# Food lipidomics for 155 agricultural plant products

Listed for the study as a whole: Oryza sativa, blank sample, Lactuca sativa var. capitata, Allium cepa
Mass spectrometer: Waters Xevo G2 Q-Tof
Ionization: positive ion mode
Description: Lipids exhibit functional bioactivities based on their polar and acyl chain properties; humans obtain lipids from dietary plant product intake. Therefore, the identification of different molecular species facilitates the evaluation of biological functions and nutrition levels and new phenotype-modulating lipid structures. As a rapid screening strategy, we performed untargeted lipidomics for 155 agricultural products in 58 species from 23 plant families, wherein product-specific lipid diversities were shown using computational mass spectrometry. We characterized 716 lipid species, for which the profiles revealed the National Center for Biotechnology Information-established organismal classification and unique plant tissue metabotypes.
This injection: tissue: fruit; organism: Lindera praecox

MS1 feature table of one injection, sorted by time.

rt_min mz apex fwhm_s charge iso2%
12.19 427.383 3.3e2 1 - -
12.19 142.123 5.6e2 1 - -
12.19 688.471 3.1e2 1 - -
12.20 149.024 7.5e2 9 - -
12.20 1472.355 3.1e2 2 - -
12.20 125.104 3.1e2 3 - -
12.20 155.117 2.9e2 1 - -
12.20 715.508 5.2e2 2 - -
12.20 279.157 4.4e2 2 - -
12.20 692.505 2.8e2 2 - -
12.20 171.153 3.9e2 3 - -
12.21 149.935 7.0e2 2 - -
12.21 719.462 5.9e2 2 - -
12.21 690.483 4.5e2 1 - -
12.21 392.280 3.4e2 3 - -
12.22 716.501 5.2e2 1 - -
12.22 139.118 6.3e2 2 - -
12.22 151.126 4.2e2 3 - -
12.22 1431.340 3.2e2 3 1 -
12.23 872.600 3.4e2 1 - -
12.23 693.440 3.4e2 2 - -
12.23 128.108 4.7e2 4 - -
12.24 575.494 6.9e2 3 - -
12.24 715.505 5.0e2 1 - -
12.24 688.486 4.8e2 7 - -
12.24 712.482 3.5e2 5 - -
12.24 392.290 3.4e2 2 - -
12.25 190.959 6.7e2 6 - -
12.25 171.150 2.9e2 2 - -
12.25 871.562 4.5e2 3 - -
12.25 167.034 3.8e2 2 - -
12.26 207.156 2.9e2 2 - -
12.26 170.129 8.1e2 11 - -
12.26 128.104 3.7e2 3 - -
12.26 1521.342 3.2e2 1 - -
12.26 129.107 3.0e2 3 - -
12.26 872.569 4.1e2 2 - -
12.26 158.151 3.5e2 2 - -
12.28 169.131 8.6e2 3 - -
12.28 1431.320 3.7e2 4 - -
